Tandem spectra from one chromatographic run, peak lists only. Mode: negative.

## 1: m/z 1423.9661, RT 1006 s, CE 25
1423.9764=554 1277.3633=43 1103.0441=43 857.4783=80 831.4586=234 829.4424=210 417.2435=148 391.2268=134 389.2106=131 318.2418=37 315.1205=36 309.7200=36 281.2829=77 281.2497=999 279.2346=108 255.2337=541 254.9462=66 253.2180=617 152.9956=405 78.9581=124

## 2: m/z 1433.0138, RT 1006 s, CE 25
921.2236=230 419.2505=197 283.2566=665 282.2521=999 281.2481=878 254.2217=401 253.2182=406 238.2950=204 195.7951=185 155.0003=260 152.9959=942 78.9582=522 76.9302=189

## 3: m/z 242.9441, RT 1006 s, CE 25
217.8062=28 189.0075=28 174.9560=999 154.1430=22 146.9606=280

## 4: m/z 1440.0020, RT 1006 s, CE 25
1439.9840=210 1175.4380=56 828.0031=54 699.4943=87 697.4866=207 685.4838=243 683.4720=68 435.2546=87 433.2477=55 417.2428=215 415.2261=247 403.2271=221 301.9470=129 295.2657=73 281.2495=999 279.2339=773 267.2341=536 253.2177=265 152.9956=714 151.0062=47 91.9316=50 78.9629=67 78.9582=427

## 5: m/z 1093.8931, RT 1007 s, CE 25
1033.8715=999 779.6443=120 751.6134=539 743.3625=83 414.8630=77 388.6942=96 363.9667=81 301.8984=125 281.2495=590 253.2167=155 168.0427=335 147.9125=89 78.9580=124

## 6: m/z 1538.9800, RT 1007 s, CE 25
474.7012=696 436.9952=999 425.2109=630 359.5718=863 344.9500=798 314.6233=631 307.5775=675 283.2771=834 219.4620=616 109.7367=690

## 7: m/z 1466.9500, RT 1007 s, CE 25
1466.9714=183 845.4083=106 778.1317=108 740.4265=103 738.6465=107 417.2443=222 305.2489=168 282.2530=311 281.2502=999 279.2348=228 267.2347=168 255.2353=114 253.2185=260 152.9956=529 132.0715=116 125.8318=90 109.8808=91 78.9582=222

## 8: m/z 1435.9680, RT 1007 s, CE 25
1404.1528=820 1295.8768=805 1189.8396=859 876.1194=699 602.1451=690 454.6522=733 422.3864=762 281.2500=999

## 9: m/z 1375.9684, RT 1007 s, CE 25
1375.9773=188 809.4653=21 673.4828=184 671.4711=25 647.4642=22 645.4559=196 417.2427=98 409.2373=116 407.2244=39 391.2275=367 389.2107=79 381.2050=37 363.1962=107 301.9528=38 283.2655=23 281.2497=461 255.2338=999 253.2180=296 227.2018=235 190.8697=16 152.9955=510 96.9689=43 78.9582=337

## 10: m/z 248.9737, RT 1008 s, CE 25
248.9740=999 180.9733=5 112.9849=119

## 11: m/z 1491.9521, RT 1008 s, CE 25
1423.9783=303 1111.5912=124 1003.3624=135 415.2315=160 281.2496=999 279.2347=384 255.2346=187 253.2176=145 152.9957=310 115.0435=101 78.9584=118

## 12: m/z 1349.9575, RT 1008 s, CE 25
810.8799=304 713.7593=396 569.4551=282 391.2267=355 370.8499=333 350.3637=304 301.9514=763 255.2339=999 227.2022=417 152.9957=537

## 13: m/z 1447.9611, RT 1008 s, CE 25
426.1092=363 395.9956=378 286.1992=367 281.2495=999 279.2329=847 253.2185=706 152.9958=603

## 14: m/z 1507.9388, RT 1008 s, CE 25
1152.2242=344 657.3393=395 281.2500=813 278.9194=365 257.3511=407 253.2191=490 214.1489=999 191.1690=409 123.7424=379 99.4678=371

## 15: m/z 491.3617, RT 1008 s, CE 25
282.5744=950 156.2151=993 152.3232=999 80.8442=906

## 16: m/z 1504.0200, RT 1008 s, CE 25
1271.8739=305 784.6229=260 485.7758=268 469.2137=294 305.2510=369 281.2496=999 157.1552=246 152.9960=529 138.1541=280 81.4057=228

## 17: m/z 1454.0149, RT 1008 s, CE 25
1454.0189=90 835.4930=20 833.4792=16 755.5261=13 753.5090=16 699.5002=155 697.4847=160 435.2531=97 433.2371=60 417.2428=260 415.2270=160 309.2812=10 282.2518=13 281.2496=999 280.2377=11 279.2340=452 253.2178=25 152.9955=400 96.9689=33 78.9582=252

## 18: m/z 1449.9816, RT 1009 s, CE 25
1449.9828=417 1185.7352=14 1145.7295=11 1068.4509=11 857.4737=145 855.4646=33 831.4636=37 829.4448=142 575.2139=12 565.1926=12 417.2430=155 415.2275=23 391.2282=16 389.2107=89 310.9708=16 283.2634=11 281.2495=999 279.2339=107 255.2337=105 254.9452=37 253.2180=408 152.9954=258 134.9853=12 128.1055=12 78.9582=93

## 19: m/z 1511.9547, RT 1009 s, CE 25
1511.9489=590 891.4116=533 572.0146=398 436.9948=999 344.9478=839 288.9232=629 216.7736=472 194.9335=409 191.5734=365 174.1020=384 167.7847=471 83.0673=306 78.9240=359

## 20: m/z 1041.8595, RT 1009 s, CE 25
981.8450=999 915.4650=257 697.5729=317 386.9525=217 347.6903=205 301.9446=301 283.2649=305 235.0111=209 215.1140=619 210.0659=284 168.0436=325 149.8472=224

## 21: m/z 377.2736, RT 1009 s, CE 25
301.9530=999 287.8170=587 198.1081=526 145.2989=519 96.5250=491

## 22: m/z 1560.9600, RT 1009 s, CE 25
1318.3171=584 281.2487=999 255.2361=504 235.2276=471 136.8521=484 109.8587=416 95.2046=446

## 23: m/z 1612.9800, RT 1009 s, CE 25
1193.1495=395 1043.0554=403 875.5486=403 640.4592=383 468.3083=430 380.7997=345 314.1070=351 301.9500=688 281.2502=999 279.2363=568 171.0963=350 107.4138=407 99.5111=342 91.9028=378 89.3769=313 87.9333=418 87.6956=333 85.3238=317

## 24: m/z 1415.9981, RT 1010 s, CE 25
1416.0017=195 738.4918=29 727.4970=36 687.5028=178 673.4898=66 671.4684=195 659.4692=36 435.2521=45 423.2523=46 417.2444=225 407.2202=63 405.2426=167 403.2291=51 391.2281=62 389.2113=222 301.8965=50 295.2616=31 282.2525=65 281.2495=999 279.2346=31 269.2497=464 268.2367=39 267.2348=161 255.2339=190 254.2228=55 253.2181=604 241.2185=76 234.0732=28 152.9955=770 96.9689=55 78.9582=484

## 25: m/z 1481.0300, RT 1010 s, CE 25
1481.0336=131 860.4830=27 724.4993=61 723.4952=121 723.3479=30 700.5032=54 699.5011=95 698.4878=40 442.2430=33 441.2423=89 436.2579=40 435.2516=91 433.2379=28 418.2462=93 417.2430=250 309.2805=56 307.2659=70 306.2525=92 305.2498=255 282.2532=298 281.2496=999 280.2386=57 279.2334=180 253.2180=32 216.2532=51 152.9954=603 108.1379=26 104.0929=23 96.9687=38 78.9582=366

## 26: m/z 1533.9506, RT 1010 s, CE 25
907.8066=247 285.1826=185 281.2505=999 279.2339=177 158.6199=218 152.9962=248

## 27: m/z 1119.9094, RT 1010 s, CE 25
1059.8802=999 1047.6383=391 851.5373=292 779.6419=321 425.2334=335 338.8577=312 283.2676=324 168.0428=540 153.9316=291 94.9921=281

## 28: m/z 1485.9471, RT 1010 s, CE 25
717.4099=625 525.1132=628 215.7026=999 160.9500=698 102.8232=609 76.2377=551

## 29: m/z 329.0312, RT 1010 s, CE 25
301.9480=734 275.1243=382 241.0511=999 211.7997=383 197.0615=946 151.9072=393

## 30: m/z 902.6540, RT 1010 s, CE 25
902.6519=999 665.1171=448 618.2582=385 328.0815=483 217.8080=443 146.1904=422

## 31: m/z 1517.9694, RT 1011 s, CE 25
1449.9797=999 1003.6046=52 908.2424=65 857.4829=127 829.4432=127 641.1298=59 439.5699=57 417.2449=123 405.9857=58 389.2132=89 311.3890=45 281.2493=741 255.2332=76 253.2189=244 180.4651=53 164.5933=50 152.9957=196 135.2749=50 114.8228=46 108.0156=47 94.4523=44 92.8902=44 76.9339=41

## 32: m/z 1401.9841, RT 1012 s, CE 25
1401.9867=253 809.4794=22 807.4677=38 729.5137=28 727.5018=20 701.4922=16 699.5015=70 673.6091=22 673.4841=237 672.4704=36 671.4694=244 645.4536=65 435.2516=80 433.2352=18 417.2418=212 411.8765=15 409.2371=124 407.2209=101 391.2272=325 390.2147=18 389.2647=24 389.2113=270 363.1984=24 283.2654=38 282.2534=54 281.2495=999 279.2332=69 267.2337=16 255.2338=821 254.2220=53 253.2181=723 227.2024=55 152.9955=835 134.9845=16 96.9688=71 78.9581=455

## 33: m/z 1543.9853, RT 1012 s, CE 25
1475.9763=495 870.5084=90 857.4850=123 855.4600=243 417.2442=160 301.9528=196 301.7859=78 281.2494=999 279.2339=407 208.9562=79 177.5369=90 152.9957=248 80.9206=73

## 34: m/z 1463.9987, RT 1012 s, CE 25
1464.0029=364 1006.7926=48 857.4757=97 843.4619=111 735.3826=43 709.4955=42 417.2428=110 398.8524=40 325.8223=44 295.2661=74 281.2494=999 279.2346=72 267.2341=295 253.2184=191 215.7520=68 152.9951=244 152.9837=40 78.9581=71

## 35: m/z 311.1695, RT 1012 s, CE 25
311.1696=842 301.9045=20 267.0298=46 242.9433=47 241.0513=39 223.0408=75 214.8598=27 198.1629=16 174.9559=999 146.9609=73 98.0370=17

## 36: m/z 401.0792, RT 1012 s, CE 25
357.0918=975 331.1106=999 313.1002=383 301.9522=482 232.7505=207 161.2041=224 112.9849=412

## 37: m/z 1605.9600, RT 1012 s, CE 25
1572.5068=999 248.4921=611 219.6776=670 98.4378=709 77.5494=730

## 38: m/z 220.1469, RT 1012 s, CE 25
220.1474=999 161.8569=63 159.8939=85 98.9836=56

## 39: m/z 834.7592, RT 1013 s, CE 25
283.2647=993 212.2324=999 205.3871=971 107.2121=870 81.4102=929

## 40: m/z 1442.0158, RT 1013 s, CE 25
1442.0107=109 835.4931=16 821.4757=11 755.5312=14 741.5194=13 713.5189=28 699.5006=140 697.4851=17 687.5013=20 685.4844=156 671.4661=28 435.2534=88 431.2601=21 421.2366=40 417.2427=266 415.2259=25 407.2218=21 405.2422=18 403.2274=130 389.2116=60 309.2815=10 295.2653=93 282.2534=16 281.2496=999 279.2344=57 269.2492=51 267.2339=338 255.2336=13 253.2181=140 152.9955=453 96.9689=43 78.9582=294

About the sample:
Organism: Homo sapiens
Acquired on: ABI Sciex 6600 TripleTOF
Material: Cultured cells
Strain: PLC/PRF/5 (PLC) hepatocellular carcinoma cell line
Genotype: circLARP2 knockout
Run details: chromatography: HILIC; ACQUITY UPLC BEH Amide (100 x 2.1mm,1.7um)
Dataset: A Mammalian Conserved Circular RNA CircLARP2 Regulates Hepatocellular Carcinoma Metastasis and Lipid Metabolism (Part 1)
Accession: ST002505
